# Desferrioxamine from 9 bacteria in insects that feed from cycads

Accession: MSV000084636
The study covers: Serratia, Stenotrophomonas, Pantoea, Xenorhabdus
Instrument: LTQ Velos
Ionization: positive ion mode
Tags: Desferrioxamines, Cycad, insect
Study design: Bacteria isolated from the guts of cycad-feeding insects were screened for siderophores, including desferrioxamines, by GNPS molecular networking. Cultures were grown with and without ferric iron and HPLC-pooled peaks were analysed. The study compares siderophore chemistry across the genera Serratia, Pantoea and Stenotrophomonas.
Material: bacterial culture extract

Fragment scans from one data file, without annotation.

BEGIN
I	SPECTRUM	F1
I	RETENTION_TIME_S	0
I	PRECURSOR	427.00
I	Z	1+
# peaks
(183.039,19)
(194.980,13)
(211.015,48)
(215.026,60)
(216.997,26)
(229.036,15)
(233.095,13)
(282.052,10)
(284.004,12)
(308.124,84)
(310.159,11)
(311.140,14)
(312.108,52)
(314.092,22)
(326.121,22)
(328.075,14)
(330.109,100)
(363.098,10)
(365.185,37)
(383.060,32)
(399.031,18)
(409.111,96)
END

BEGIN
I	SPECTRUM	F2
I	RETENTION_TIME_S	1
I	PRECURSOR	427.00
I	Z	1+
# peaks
(183.038,19)
(194.981,13)
(211.014,48)
(215.026,57)
(216.998,25)
(229.034,15)
(233.099,13)
(282.061,10)
(284.004,11)
(308.118,87)
(310.162,10)
(311.135,14)
(312.107,52)
(314.094,22)
(326.123,22)
(328.090,13)
(330.108,100)
(363.100,9)
(365.184,37)
(383.058,31)
(399.030,18)
(409.110,94)
END

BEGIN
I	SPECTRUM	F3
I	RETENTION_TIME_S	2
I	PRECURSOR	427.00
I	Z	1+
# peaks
(183.039,18)
(194.979,12)
(211.018,47)
(215.026,54)
(216.996,24)
(229.034,14)
(233.104,13)
(282.003,10)
(284.005,11)
(308.117,87)
(310.238,9)
(311.134,13)
(312.109,50)
(314.094,21)
(326.125,21)
(328.087,13)
(330.111,100)
(365.182,37)
(381.083,10)
(383.064,30)
(399.026,17)
(409.111,92)
END

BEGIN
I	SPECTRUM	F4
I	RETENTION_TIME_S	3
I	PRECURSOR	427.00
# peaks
(183.039,17)
(194.986,12)
(211.022,48)
(215.028,48)
(217.000,25)
(229.019,14)
(233.107,12)
(282.001,9)
(284.002,10)
(308.118,82)
(310.163,9)
(311.132,11)
(312.119,48)
(314.104,22)
(326.125,20)
(328.088,12)
(330.118,100)
(365.176,34)
(381.122,10)
(383.070,30)
(399.024,17)
(409.112,90)
END

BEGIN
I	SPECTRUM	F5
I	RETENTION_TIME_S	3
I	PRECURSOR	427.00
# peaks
(183.039,17)
(194.985,12)
(211.021,49)
(215.030,47)
(217.001,24)
(229.018,13)
(233.106,12)
(281.997,9)
(284.009,10)
(308.121,83)
(310.161,9)
(311.133,11)
(312.119,48)
(314.106,22)
(326.125,20)
(328.090,12)
(330.116,100)
(365.174,34)
(381.107,10)
(383.072,30)
(399.023,17)
(409.110,88)
END

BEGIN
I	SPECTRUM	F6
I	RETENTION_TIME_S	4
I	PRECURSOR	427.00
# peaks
(183.040,17)
(194.988,12)
(211.021,49)
(215.029,47)
(217.001,24)
(229.018,13)
(233.103,12)
(281.996,9)
(284.009,9)
(308.123,84)
(310.164,8)
(311.130,10)
(312.121,48)
(314.103,21)
(326.121,20)
(328.081,12)
(330.109,100)
(365.171,35)
(381.121,10)
(383.069,30)
(399.032,17)
(409.109,90)
END

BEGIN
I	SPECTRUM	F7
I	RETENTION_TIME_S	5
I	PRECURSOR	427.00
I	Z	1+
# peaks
(183.042,17)
(194.991,13)
(211.021,49)
(215.029,45)
(216.999,23)
(229.019,12)
(233.107,12)
(281.994,9)
(284.008,9)
(308.124,85)
(310.163,8)
(311.128,10)
(312.122,47)
(314.101,22)
(326.122,20)
(328.079,12)
(330.110,100)
(365.170,35)
(381.121,10)
(383.071,30)
(399.028,18)
(409.109,88)
END

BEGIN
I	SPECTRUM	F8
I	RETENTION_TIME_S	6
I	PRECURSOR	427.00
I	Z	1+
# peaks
(183.038,16)
(194.995,12)
(211.020,48)
(215.028,42)
(217.001,23)
(229.037,11)
(233.103,11)
(281.988,8)
(284.005,9)
(308.124,83)
(310.162,8)
(311.127,9)
(312.122,44)
(314.095,21)
(326.123,18)
(328.078,11)
(330.123,100)
(365.168,34)
(381.105,9)
(383.074,28)
(399.026,17)
(409.107,84)
END

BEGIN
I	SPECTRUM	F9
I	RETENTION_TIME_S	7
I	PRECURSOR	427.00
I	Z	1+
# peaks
(183.099,16)
(194.997,12)
(211.022,46)
(215.028,40)
(217.001,22)
(229.037,10)
(233.030,11)
(281.994,9)
(284.004,9)
(285.997,8)
(308.125,82)
(311.126,9)
(312.122,43)
(314.098,21)
(326.127,19)
(328.076,11)
(330.123,100)
(365.165,34)
(381.095,9)
(383.080,28)
(399.027,16)
(409.106,82)
END

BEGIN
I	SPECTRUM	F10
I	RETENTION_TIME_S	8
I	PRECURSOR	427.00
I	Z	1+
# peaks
(183.096,16)
(194.996,12)
(211.022,46)
(215.029,39)
(216.997,22)
(229.039,10)
(233.035,11)
(281.986,9)
(284.010,8)
(285.991,8)
(308.123,85)
(311.123,8)
(312.121,43)
(314.098,20)
(326.137,20)
(328.067,11)
(330.121,100)
(365.161,34)
(381.082,9)
(383.074,27)
(399.029,16)
(409.104,82)
END

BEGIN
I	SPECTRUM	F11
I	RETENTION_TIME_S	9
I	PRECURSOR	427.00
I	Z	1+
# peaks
(183.098,15)
(194.997,11)
(211.021,44)
(215.029,37)
(216.997,21)
(229.035,10)
(233.038,11)
(281.989,9)
(284.013,9)
(285.990,8)
(308.124,84)
(311.118,8)
(312.119,42)
(314.102,21)
(326.136,19)
(328.065,11)
(330.120,100)
(365.161,33)
(381.082,9)
(383.070,27)
(399.025,16)
(409.108,81)
END

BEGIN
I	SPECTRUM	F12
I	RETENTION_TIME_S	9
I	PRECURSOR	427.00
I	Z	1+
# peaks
(183.099,15)
(194.993,11)
(211.021,45)
(215.028,36)
(216.994,21)
(229.038,10)
(233.038,11)
(281.978,9)
(284.012,10)
(285.989,8)
(308.127,82)
(311.113,8)
(312.119,41)
(314.098,21)
(326.132,20)
(328.063,10)
(330.121,100)
(365.162,34)
(381.088,9)
(383.064,27)
(399.030,16)
(409.112,81)
END

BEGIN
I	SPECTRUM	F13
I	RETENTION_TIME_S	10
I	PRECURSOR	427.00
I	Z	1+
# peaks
(183.093,15)
(194.991,11)
(211.022,44)
(215.026,35)
(216.993,21)
(229.037,9)
(233.033,11)
(281.983,9)
(284.016,9)
(285.993,8)
(308.130,82)
(311.118,8)
(312.121,42)
(314.100,21)
(326.131,19)
(328.068,10)
(330.123,100)
(365.160,35)
(381.092,9)
(383.063,28)
(399.025,16)
(409.108,79)
END

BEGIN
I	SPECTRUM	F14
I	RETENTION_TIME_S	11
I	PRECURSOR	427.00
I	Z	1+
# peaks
(183.101,16)
(194.994,11)
(211.027,44)
(215.028,43)
(216.996,22)
(229.044,11)
(233.044,11)
(281.985,9)
(284.011,9)
(308.131,82)
(310.257,9)
(311.139,10)
(312.124,46)
(314.107,22)
(326.129,20)
(328.087,11)
(330.124,100)
(365.161,34)
(381.084,10)
(383.065,30)
(399.028,15)
(409.110,81)
END

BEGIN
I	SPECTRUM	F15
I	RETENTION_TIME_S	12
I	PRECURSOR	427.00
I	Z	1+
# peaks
(183.096,16)
(194.995,12)
(211.028,45)
(215.026,42)
(217.000,22)
(229.042,11)
(233.046,11)
(281.982,9)
(284.013,9)
(308.129,83)
(310.253,9)
(311.140,10)
(312.122,46)
(314.104,22)
(326.127,20)
(328.084,11)
(330.126,100)
(365.161,34)
(381.081,11)
(383.065,31)
(399.026,16)
(409.108,82)
END

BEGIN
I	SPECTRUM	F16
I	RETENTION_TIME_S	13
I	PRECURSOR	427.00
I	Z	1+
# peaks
(183.037,16)
(195.001,12)
(211.029,44)
(215.026,41)
(216.998,22)
(229.042,11)
(233.045,11)
(281.980,9)
(284.012,9)
(308.128,82)
(310.255,8)
(311.137,9)
(312.122,44)
(314.106,22)
(326.125,19)
(328.081,10)
(330.124,100)
(365.161,33)
(381.082,10)
(383.065,31)
(399.025,16)
(409.109,81)
END

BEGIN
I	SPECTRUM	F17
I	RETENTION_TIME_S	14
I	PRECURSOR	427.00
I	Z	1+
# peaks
(183.036,16)
(194.998,11)
(211.029,44)
(215.026,40)
(217.000,22)
(229.043,10)
(233.044,10)
(281.979,9)
(284.023,10)
(308.128,81)
(310.155,8)
(311.128,9)
(312.121,44)
(314.107,21)
(326.127,20)
(328.078,10)
(330.124,100)
(365.161,33)
(381.078,10)
(383.068,30)
(399.023,17)
(409.106,82)
END

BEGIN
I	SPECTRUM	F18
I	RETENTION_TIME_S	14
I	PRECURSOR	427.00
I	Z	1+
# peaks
(183.035,16)
(194.994,11)
(211.027,45)
(215.026,38)
(216.998,22)
(229.131,11)
(233.043,11)
(281.982,9)
(284.020,10)
(308.129,83)
(310.162,8)
(311.129,9)
(312.120,44)
(314.104,21)
(326.131,20)
(328.086,10)
(330.120,100)
(365.160,33)
(381.081,10)
(383.072,29)
(399.029,17)
(409.105,83)
END
